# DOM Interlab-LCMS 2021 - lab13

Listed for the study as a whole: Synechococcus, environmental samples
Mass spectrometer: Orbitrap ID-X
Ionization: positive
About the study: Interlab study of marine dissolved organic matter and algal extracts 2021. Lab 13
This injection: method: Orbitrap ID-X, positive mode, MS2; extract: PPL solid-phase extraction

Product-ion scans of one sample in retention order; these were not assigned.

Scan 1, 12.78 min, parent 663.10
mz,intensity
95.18,39
97.20,37
107.19,69
125.22,62
135.21,49
142.26,40
152.26,84
153.24,65
170.29,634
171.29,47
188.31,31
244.40,205
313.58,486
314.59,112
482.86,999
483.87,337
495.76,51

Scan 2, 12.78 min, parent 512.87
mz,intensity
89.15,656
130.22,58
133.22,714
177.29,169
221.36,30
239.39,45
283.46,46
327.53,999
328.53,132
495.88,46
512.92,160

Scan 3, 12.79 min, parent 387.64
mz,intensity
81.15,242
95.18,302
109.21,243
121.22,126
123.24,142
149.28,117
243.45,182
261.48,306
279.51,162
289.50,488
293.54,999
295.56,110
307.53,720
339.59,627
357.62,129
371.65,148

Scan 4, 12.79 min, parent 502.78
mz,intensity
81.15,44
95.18,58
109.21,58
121.22,36
123.24,46
133.23,29
135.25,37
173.54,45
202.27,33
234.27,32
346.47,36
366.52,40
378.53,43
435.74,34
461.76,50
467.80,42
470.72,169
471.73,64
485.77,35
502.78,999
502.82,51
502.85,33

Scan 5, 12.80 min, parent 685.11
mz,intensity
81.15,20
95.14,17
95.18,32
97.12,21
97.20,19
105.17,17
109.17,19
109.21,20
121.22,17
123.20,24
123.24,18
133.23,24
147.26,17
151.26,20
173.54,133
210.32,77
428.61,40
497.80,148
498.81,53
623.98,16
685.05,68
685.11,999

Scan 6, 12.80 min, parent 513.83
mz,intensity
89.15,999
90.15,201
109.21,47
133.22,945
134.22,254
177.29,213
178.29,100
221.36,31
239.39,41
240.39,31
283.46,58
284.46,40
327.53,865
328.53,988
329.53,105
496.89,99
513.79,44
513.83,40
513.93,305

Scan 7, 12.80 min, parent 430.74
mz,intensity
81.15,119
83.17,74
95.18,165
109.21,137
123.20,98
135.25,76
175.19,52
263.50,73
289.50,274
303.53,145
321.56,194
331.56,999
332.56,168
349.58,146
363.61,717
364.62,123
381.64,171
395.67,116
399.67,90
430.75,258

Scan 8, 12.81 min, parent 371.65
mz,intensity
67.12,351
69.14,282
81.15,838
83.17,345
95.18,999
109.21,774
121.22,353
123.24,487
135.25,277
243.45,299
261.48,456
289.50,534
293.54,756
307.53,485
323.58,288
371.59,337
371.80,475

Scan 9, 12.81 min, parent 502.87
mz,intensity
69.14,57
81.15,88
83.17,65
93.16,59
95.18,132
97.20,58
107.19,76
109.21,94
121.22,84
123.24,73
133.23,65
135.25,90
137.27,57
147.26,60
173.30,58
277.49,57
403.68,61
435.74,54
470.72,152
485.81,61
502.78,999
502.82,82

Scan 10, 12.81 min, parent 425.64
mz,intensity
89.15,745
90.15,150
109.21,39
130.22,63
133.22,538
134.22,182
151.25,54
173.54,40
177.29,75
178.29,45
195.32,53
239.39,943
240.39,791
281.41,60
365.56,187
408.75,50
425.64,999

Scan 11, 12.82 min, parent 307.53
mz,intensity
71.16,165
81.15,256
93.16,170
95.18,279
107.19,187
109.21,166
121.22,161
133.23,156
147.26,150
149.24,227
151.26,609
163.27,233
177.30,227
247.45,211
275.47,999
307.53,579

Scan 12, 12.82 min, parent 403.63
mz,intensity
69.14,129
95.18,127
109.21,105
121.22,134
129.15,999
135.25,124
139.14,297
157.17,581
185.26,718
203.33,211
217.25,143
259.41,198
263.46,448
291.48,197
295.52,343
323.54,164
327.58,171
363.61,171
373.63,250
403.65,123
403.68,128

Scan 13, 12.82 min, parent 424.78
mz,intensity
89.15,507
130.22,43
133.22,424
151.25,43
177.29,70
195.32,46
239.39,999
240.39,81
407.74,30

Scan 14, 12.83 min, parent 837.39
mz,intensity
95.18,112
109.21,99
133.23,114
135.25,87
173.54,985
263.50,190
264.50,105
271.59,84
313.58,999
314.59,558
314.61,107
315.59,125
337.61,361
338.61,225
367.37,85
411.95,82
514.22,83
539.82,87
540.83,133
576.07,112
577.08,396
578.08,264

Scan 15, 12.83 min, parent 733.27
mz,intensity
85.19,78
87.13,125
89.15,999
90.15,67
105.17,55
109.21,54
111.23,58
117.21,114
133.22,746
146.84,55
146.85,51
173.54,103
177.29,322
221.36,51
257.50,62
279.10,49
353.57,50
547.88,283
548.89,48
716.24,210
717.24,105
733.28,637

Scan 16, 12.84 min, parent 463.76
mz,intensity
69.14,92
81.15,140
89.15,91
95.18,143
107.19,87
109.21,175
121.22,133
123.24,155
133.22,88
135.25,113
159.27,99
173.54,197
263.50,89
279.51,99
365.56,133
391.67,78
406.66,148
415.70,66
417.68,78
425.64,999
431.71,110
449.74,83

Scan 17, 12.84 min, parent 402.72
mz,intensity
69.14,267
81.15,253
95.18,285
97.20,262
121.22,376
125.22,282
129.15,336
135.25,346
139.14,124
139.25,279
157.17,176
203.33,759
217.36,429
263.46,999
291.48,274
295.52,682
323.54,245
327.58,579
373.63,369

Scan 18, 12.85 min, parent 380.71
mz,intensity
89.15,481
107.18,37
130.22,49
133.22,301
151.25,57
177.29,62
195.32,999
196.32,73
380.63,30

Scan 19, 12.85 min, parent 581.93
mz,intensity
81.15,138
93.16,176
95.18,215
107.19,178
109.21,215
121.22,234
123.20,146
133.23,137
147.26,135
149.28,135
151.26,143
163.27,121
217.34,125
244.41,343
316.50,205
386.65,189
412.66,121
444.72,433
549.88,715
550.88,214
581.89,641
581.93,999

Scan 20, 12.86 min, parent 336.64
mz,intensity
59.11,39
71.16,88
73.10,140
85.19,59
89.15,682
95.18,50
107.18,40
117.17,180
130.22,60
133.22,131
151.25,999
152.25,55
179.27,64
221.37,55
277.49,44
305.51,133
305.55,43

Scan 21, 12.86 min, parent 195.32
mz,intensity
73.01,46
81.15,42
89.15,999
93.16,58
107.18,63
113.08,51
114.08,122
121.22,59
130.22,50
131.82,45
132.10,43
133.22,269
151.25,49
154.28,58
173.14,41
173.54,92
173.55,66
188.13,40
195.28,57
195.30,50
195.32,141
195.33,66

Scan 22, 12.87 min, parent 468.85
mz,intensity
89.15,994
90.15,206
95.18,50
130.22,84
133.22,723
134.22,231
144.21,102
173.54,81
176.21,59
177.29,198
178.29,131
195.32,56
239.39,44
249.40,40
283.46,999
284.46,987
285.46,155
452.82,124

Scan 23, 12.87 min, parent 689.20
mz,intensity
85.19,86
87.13,86
89.15,999
90.15,36
97.20,47
111.23,39
117.21,53
130.22,36
131.20,39
133.22,782
134.22,50
173.54,170
173.55,35
177.29,257
221.36,39
257.50,61
494.98,32
503.81,295
504.81,131
672.16,182
673.17,122
689.20,427

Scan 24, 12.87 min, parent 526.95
mz,intensity
71.16,86
81.15,40
85.19,53
87.13,43
89.15,833
95.18,36
109.21,45
125.22,37
133.22,886
134.22,51
177.29,251
221.36,47
239.39,47
283.46,63
327.53,999
328.53,216
509.91,211
510.91,116
526.84,101
526.95,212
527.04,105

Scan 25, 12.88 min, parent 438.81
mz,intensity
71.16,139
81.15,40
85.19,91
89.15,575
95.18,36
107.19,30
109.21,67
130.22,52
133.22,511
151.25,53
173.54,51
177.29,97
195.32,42
239.39,999
240.39,88
421.77,347
422.78,64

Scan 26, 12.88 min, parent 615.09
mz,intensity
85.19,43
87.13,82
89.15,999
90.15,41
95.18,50
107.19,36
117.21,35
121.22,42
133.22,762
173.55,122
177.29,245
221.36,57
283.46,43
371.60,68
415.67,746
416.67,167
573.80,37
574.80,41
598.05,147
599.05,54
614.94,52
615.09,423

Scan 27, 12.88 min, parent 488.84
mz,intensity
81.15,650
83.17,449
93.16,396
95.18,979
97.20,368
107.19,484
109.21,999
119.20,420
121.22,648
123.24,478
133.23,432
135.25,582
173.30,436
199.26,384
251.45,491
371.66,557
389.69,683
393.69,763
421.75,903
439.74,618
453.81,351
488.79,488

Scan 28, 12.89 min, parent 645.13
mz,intensity
85.19,119
87.13,75
89.15,999
90.15,41
97.20,39
117.21,66
130.22,90
133.22,829
134.22,54
173.54,57
177.29,268
221.36,70
257.50,117
301.57,68
459.74,373
460.74,75
628.09,382
629.09,146
645.13,598

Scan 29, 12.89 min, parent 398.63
mz,intensity
81.15,70
95.18,152
109.21,126
119.20,60
121.22,88
135.25,70
149.17,76
163.31,94
164.23,71
178.23,21
189.35,61
191.37,68
208.27,61
256.35,61
354.59,336
355.60,84
362.57,74
380.60,206
398.63,999
398.74,21

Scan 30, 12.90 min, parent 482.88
mz,intensity
71.16,90
85.19,54
89.15,764
95.18,31
109.21,41
121.22,35
133.22,605
134.22,33
177.29,187
195.32,46
239.39,47
283.46,999
284.46,151
465.84,264
466.84,97
482.80,42
482.88,87
